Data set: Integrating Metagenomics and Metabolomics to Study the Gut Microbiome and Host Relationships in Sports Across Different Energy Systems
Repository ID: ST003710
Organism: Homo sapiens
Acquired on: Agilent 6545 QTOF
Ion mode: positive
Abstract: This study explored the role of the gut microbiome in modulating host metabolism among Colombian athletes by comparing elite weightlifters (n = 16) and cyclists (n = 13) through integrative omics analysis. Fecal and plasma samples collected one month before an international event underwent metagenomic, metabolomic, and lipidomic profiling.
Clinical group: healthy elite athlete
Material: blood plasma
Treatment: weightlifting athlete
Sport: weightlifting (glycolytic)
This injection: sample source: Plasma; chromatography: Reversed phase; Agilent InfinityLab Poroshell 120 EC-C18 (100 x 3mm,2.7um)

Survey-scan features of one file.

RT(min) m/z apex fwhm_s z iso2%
4.40 85.945 2.2e3 64 - -
4.40 118.098 1.3e3 31 - -
4.44 102.947 1.6e3 5 - -
4.49 195.121 1.4e3 5 - -
4.50 453.344 7.6e3 6 1 -
4.50 564.359 5.0e3 4 - -
4.52 109.101 8.4e3 4 - -
4.57 460.276 2.0e3 4 - -
4.59 112.100 1.6e3 11 - -
4.62 130.065 6.6e3 4 - -
4.62 75.974 1.2e3 3 - -
4.67 608.385 3.6e3 4 - -
4.69 566.428 7.6e3 4 1 -
4.73 304.212 7.7e3 4 - -
4.73 299.139 1.3e3 7 - -
4.77 504.303 2.7e3 3 - -
4.80 151.024 2.8e3 4 - -
4.82 149.045 1.9e3 7 - -
4.82 128.950 1.6e3 6 - -
4.83 99.959 1.4e3 29 - -
4.85 302.197 1.5e3 4 - -
4.87 156.975 1.4e3 7 - -
4.88 77.039 1.6e3 5 - -
4.88 400.219 1.2e3 4 - -
4.92 119.090 1.4e3 9 - -
4.95 548.328 2.9e3 3 - -
5.02 679.512 3.0e3 3 - -
5.05 72.946 2.0e3 27 - -
5.11 592.354 2.9e3 4 - -
5.13 444.244 2.9e3 4 - -
5.13 97.953 1.2e3 9 - -
5.16 102.091 1.2e3 7 - -
5.20 504.045 1.3e3 3 - -
5.26 636.381 3.6e3 4 - -
5.35 488.270 4.8e3 4 1 -
5.36 98.994 2.7e3 13 - -
5.38 100.957 1.2e3 15 - -
5.39 99.958 1.5e3 33 - -
5.39 75.974 1.2e3 17 - -
5.43 453.342 1.3e3 6 - -
